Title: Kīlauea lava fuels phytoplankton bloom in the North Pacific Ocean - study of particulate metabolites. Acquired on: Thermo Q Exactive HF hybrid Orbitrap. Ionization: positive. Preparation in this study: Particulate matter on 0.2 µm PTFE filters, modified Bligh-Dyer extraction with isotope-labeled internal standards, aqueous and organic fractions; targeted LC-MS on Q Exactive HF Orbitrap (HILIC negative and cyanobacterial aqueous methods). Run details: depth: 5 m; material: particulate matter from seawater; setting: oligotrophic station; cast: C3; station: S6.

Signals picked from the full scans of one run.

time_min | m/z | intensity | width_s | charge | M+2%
4.97 | 279.0304 | 3.7e4 | 21 | - | -
4.97 | 213.2836 | 3.5e4 | 22 | - | -
4.97 | 214.9000 | 3.4e4 | 9 | - | -
4.98 | 222.6048 | 6.8e4 | 4 | - | -
4.98 | 264.0480 | 3.3e4 | 3 | - | -
4.99 | 141.9834 | 5.8e4 | 5 | - | -
4.99 | 107.0495 | 3.2e4 | 45 | - | -
4.99 | 163.0755 | 3.1e4 | 13 | - | -
5.00 | 216.0957 | 9.5e4 | 6 | - | -
5.00 | 113.0170 | 4.5e4 | 31 | - | -
5.01 | 111.0206 | 6.1e5 | 4 | - | -
5.01 | 111.5380 | 5.3e4 | 16 | - | -
5.01 | 222.6058 | 4.7e4 | 3 | - | -
5.01 | 313.1547 | 3.8e4 | 3 | - | -
5.01 | 608.3856 | 1.4e5 | 3 | 1 | -
5.02 | 550.3257 | 5.0e4 | 2 | - | -
5.03 | 111.5219 | 4.7e4 | 2 | - | -
5.03 | 99.0138 | 3.3e4 | 3 | - | -
5.05 | 172.9961 | 4.0e4 | 11 | - | -
5.05 | 94.5461 | 1.6e5 | 9 | - | -
5.05 | 208.1332 | 4.6e4 | 131 | - | -
5.05 | 263.1109 | 3.3e4 | 3 | - | -
5.05 | 112.5197 | 3.2e4 | 10 | - | -
5.06 | 183.9886 | 5.5e4 | 17 | - | -
5.06 | 111.5221 | 5.0e4 | 3 | - | -
5.06 | 109.5244 | 3.4e4 | 35 | - | -
5.07 | 309.2273 | 9.1e4 | 5 | - | -
5.07 | 111.5380 | 4.9e4 | 3 | - | -
5.07 | 144.9936 | 4.1e4 | 14 | - | -
5.08 | 95.0496 | 8.4e5 | 2 | - | -
5.08 | 137.9875 | 4.8e5 | 394 | - | -
5.08 | 331.2091 | 4.4e4 | 6 | - | -
5.08 | 180.5437 | 3.4e4 | 19 | - | -
5.09 | 111.0206 | 6.0e5 | 10 | - | -
5.09 | 156.9907 | 2.6e5 | 13 | - | -
5.09 | 622.3646 | 4.7e4 | 2 | - | -
5.10 | 141.9834 | 6.3e4 | 6 | - | -
5.10 | 111.5221 | 5.5e4 | 3 | - | -
5.11 | 95.0496 | 8.2e5 | 3 | - | -
5.12 | 124.0436 | 1.5e5 | 8 | - | -
5.13 | 227.1278 | 4.7e4 | 2 | - | -
5.13 | 245.1384 | 7.7e4 | 3 | - | -
5.13 | 173.9596 | 3.3e4 | 27 | - | -
5.14 | 120.0238 | 2.9e5 | 3 | - | -
5.14 | 218.1571 | 9.2e4 | 25 | - | -
5.14 | 99.0139 | 3.4e4 | 2 | - | -
5.15 | 216.0961 | 8.6e4 | 34 | - | -
5.15 | 155.0597 | 7.1e4 | 3 | - | -
5.15 | 167.9820 | 4.6e4 | 142 | - | -
5.15 | 195.0814 | 1.2e5 | 5 | - | -
5.15 | 309.1122 | 7.8e4 | 3 | - | -
5.15 | 189.1122 | 7.2e4 | 3 | - | -
5.16 | 120.0238 | 2.6e5 | 4 | - | -
5.16 | 268.0857 | 8.1e4 | 3 | - | -
5.16 | 171.1015 | 5.3e4 | 3 | - | -
5.16 | 221.0597 | 5.0e4 | 3 | - | -
5.16 | 175.5730 | 5.9e4 | 3 | - | -
5.17 | 169.0088 | 5.6e4 | 39 | - | -
5.19 | 94.5459 | 1.5e5 | 2 | - | -
5.19 | 171.1014 | 3.2e4 | 2 | - | -
5.19 | 112.0375 | 3.4e4 | 11 | - | -
5.20 | 188.5634 | 2.1e5 | 5 | - | -
5.20 | 124.0425 | 1.7e5 | 1 | - | -
5.20 | 102.0274 | 5.4e4 | 5 | - | -
5.20 | 652.4120 | 8.1e4 | 3 | 1 | -
5.20 | 111.5380 | 5.4e4 | 10 | - | -
5.20 | 181.0902 | 3.5e4 | 13 | - | -
5.20 | 326.7094 | 3.3e4 | 4 | - | -
5.21 | 335.2225 | 3.3e4 | 4 | - | -
5.21 | 111.0206 | 5.8e5 | 7 | - | -
5.21 | 156.9907 | 2.5e5 | 5 | - | -
5.21 | 94.5465 | 1.5e5 | 5 | - | -
5.21 | 137.0598 | 3.1e4 | 10 | - | -
5.22 | 174.9946 | 1.6e5 | 398 | - | -
5.24 | 222.6043 | 5.5e4 | 10 | - | -
5.24 | 594.3519 | 3.1e4 | 2 | - | -
5.24 | 284.1393 | 4.4e4 | 3 | - | -
5.25 | 95.0496 | 7.3e5 | 3 | - | -
5.25 | 117.9548 | 4.4e4 | 30 | - | -
5.25 | 161.0961 | 3.1e4 | 7 | - | -
5.26 | 111.5221 | 5.4e4 | 3 | - | -
5.27 | 94.5463 | 1.6e5 | 5 | - | -
5.27 | 260.9356 | 3.3e4 | 45 | - | -
5.27 | 183.9885 | 5.4e4 | 7 | - | -
5.27 | 99.0141 | 3.7e4 | 4 | - | -
5.28 | 103.0344 | 3.9e4 | 21 | - | -
5.30 | 156.9906 | 2.4e5 | 4 | - | -
5.30 | 99.0141 | 4.7e4 | 4 | - | -
5.30 | 141.9834 | 5.9e4 | 15 | - | -
5.31 | 214.9862 | 3.3e4 | 12 | - | -
5.31 | 111.0920 | 1.1e5 | 2 | - | -
5.31 | 202.1437 | 6.5e4 | 3 | - | -
5.31 | 102.0274 | 4.1e4 | 3 | - | -
5.32 | 184.1333 | 8.6e4 | 3 | - | -
5.32 | 193.1224 | 3.4e4 | 1 | - | -
5.32 | 94.5463 | 1.8e5 | 9 | - | -
5.33 | 95.0496 | 6.1e5 | 1 | - | -
5.33 | 172.9962 | 3.9e4 | 16 | - | -
5.34 | 150.0852 | 4.0e5 | 4 | - | -
5.34 | 188.5634 | 2.0e5 | 8 | - | -
5.34 | 105.0339 | 5.1e4 | 4 | - | -
5.35 | 149.0597 | 2.9e5 | 3 | 1 | -
5.35 | 233.0784 | 1.5e5 | 3 | - | -
5.35 | 211.0965 | 1.0e5 | 3 | - | -
5.35 | 156.0595 | 3.4e4 | 2 | - | -
5.35 | 156.9906 | 2.5e5 | 2 | - | -
5.36 | 102.0272 | 5.1e4 | 1 | - | -
5.37 | 109.0652 | 3.1e4 | 44 | - | -
5.37 | 111.0206 | 5.6e5 | 5 | - | -
5.37 | 111.5222 | 5.9e4 | 11 | - | -
5.37 | 357.2356 | 4.9e4 | 4 | - | -
5.37 | 348.7224 | 3.9e4 | 2 | - | -
5.37 | 99.0139 | 3.3e4 | 3 | - | -
5.37 | 157.1223 | 3.2e4 | 8 | - | -
5.38 | 94.5466 | 1.5e5 | 9 | - | -
5.38 | 132.0353 | 3.4e4 | 25 | - | -
5.40 | 102.0410 | 6.4e4 | 27 | - | -
5.41 | 463.2297 | 6.4e4 | 2 | - | -
5.41 | 172.9963 | 3.9e4 | 20 | - | -
5.41 | 151.0914 | 9.9e4 | 4 | - | -
5.42 | 156.9906 | 2.6e5 | 6 | - | -
5.42 | 165.0910 | 3.7e4 | 14 | - | -
5.43 | 190.9794 | 5.2e4 | 27 | - | -
5.43 | 99.0141 | 3.2e4 | 4 | - | -
5.44 | 111.0206 | 5.7e5 | 3 | - | -
5.45 | 188.5634 | 1.9e5 | 1 | - | -
5.45 | 147.0663 | 4.0e4 | 4 | - | -
5.45 | 157.0857 | 3.3e4 | 11 | - | -
5.45 | 190.9826 | 3.2e4 | 51 | - | -
5.46 | 124.0429 | 1.6e5 | 2 | - | -
5.47 | 488.2358 | 3.9e4 | 2 | - | -
5.48 | 141.9834 | 6.0e4 | 9 | - | -
5.49 | 183.9885 | 5.6e4 | 18 | - | -
5.49 | 299.1618 | 4.1e4 | 3 | - | -
5.50 | 99.0141 | 3.7e4 | 3 | - | -
5.52 | 173.9596 | 3.7e4 | 7 | - | -
5.53 | 102.0275 | 5.3e4 | 3 | - | -
5.56 | 156.9907 | 2.5e5 | 7 | - | -
5.57 | 125.0381 | 2.2e5 | 28 | - | -
5.57 | 141.9834 | 5.5e4 | 11 | - | -
5.58 | 111.5222 | 5.7e4 | 7 | - | -
5.58 | 102.0411 | 4.3e4 | 2 | - | -
5.58 | 90.5074 | 3.4e4 | 26 | - | -
5.58 | 111.0920 | 6.1e4 | 2 | - | -
5.58 | 193.1274 | 4.9e4 | 3 | - | -
5.58 | 213.1484 | 3.3e4 | 4 | - | -
5.60 | 99.0138 | 3.1e4 | 2 | - | -
5.61 | 111.0208 | 4.9e5 | 3 | - | -
5.61 | 270.9453 | 3.3e4 | 2 | - | -
5.62 | 94.5460 | 1.9e5 | 17 | - | -
5.62 | 339.1581 | 1.0e5 | 3 | 1 | -
5.62 | 296.1411 | 6.3e4 | 2 | - | -
5.63 | 222.6040 | 5.6e4 | 5 | - | -
5.64 | 102.0917 | 8.8e4 | 21 | - | -
5.64 | 209.0768 | 6.4e4 | 4 | - | -
5.64 | 95.0496 | 7.6e5 | 3 | - | -
5.64 | 99.0141 | 3.3e4 | 3 | - | -
5.65 | 142.9963 | 3.5e4 | 9 | - | -
5.66 | 188.5634 | 2.7e5 | 5 | - | -
5.66 | 274.0896 | 5.4e4 | 4 | - | -
5.66 | 249.0952 | 1.2e5 | 3 | - | -
5.66 | 214.0640 | 3.2e4 | 40 | - | -
5.67 | 111.0206 | 5.9e5 | 7 | - | -
5.67 | 218.2114 | 7.0e4 | 66 | - | -
5.68 | 187.1264 | 3.4e4 | 20 | - | -
5.68 | 214.9861 | 3.1e4 | 14 | - | -
5.69 | 99.0139 | 3.8e4 | 5 | - | -
5.70 | 216.0959 | 9.1e4 | 7 | - | -
5.70 | 222.6049 | 5.5e4 | 9 | - | -
5.70 | 181.0717 | 4.8e4 | 6 | - | -
5.71 | 95.0496 | 6.8e5 | 4 | - | -
5.71 | 175.0359 | 5.3e4 | 4 | - | -
5.71 | 191.0307 | 5.0e4 | 3 | - | -
5.71 | 172.9963 | 3.4e4 | 14 | - | -
5.72 | 188.5634 | 2.4e5 | 3 | - | -
5.72 | 94.5467 | 1.5e5 | 17 | - | -
5.72 | 209.0767 | 6.2e4 | 9 | - | -
5.72 | 223.0126 | 3.6e4 | 19 | - | -
5.72 | 172.0378 | 3.1e4 | 37 | - | -
5.72 | 111.5222 | 5.1e4 | 7 | - | -
5.72 | 117.0281 | 3.7e4 | 16 | - | -
5.72 | 228.2322 | 3.3e4 | 23 | - | -
5.73 | 216.0945 | 8.7e4 | 12 | - | -
5.73 | 141.9834 | 5.3e4 | 5 | - | -
5.73 | 304.6903 | 3.2e4 | 37 | - | -
5.74 | 188.5634 | 2.4e5 | 5 | - | -
5.74 | 190.0582 | 4.9e4 | 17 | - | -
5.74 | 99.0140 | 4.0e4 | 5 | - | -
5.74 | 180.5745 | 3.3e4 | 14 | - | -
5.75 | 167.5484 | 9.1e4 | 41 | - | -
5.75 | 197.0200 | 3.1e4 | 3 | - | -
5.75 | 216.0964 | 9.3e4 | 11 | - | -
5.76 | 95.0496 | 6.4e5 | 2 | - | -
5.77 | 267.9175 | 4.1e4 | 52 | - | -
5.77 | 156.9907 | 2.6e5 | 13 | - | -
5.77 | 184.0030 | 1.2e5 | 463 | - | -
5.77 | 102.0273 | 6.8e4 | 10 | - | -
5.78 | 229.1435 | 3.2e4 | 2 | - | -
5.78 | 124.0427 | 1.6e5 | 1 | - | -
5.78 | 151.0052 | 3.1e4 | 14 | - | -
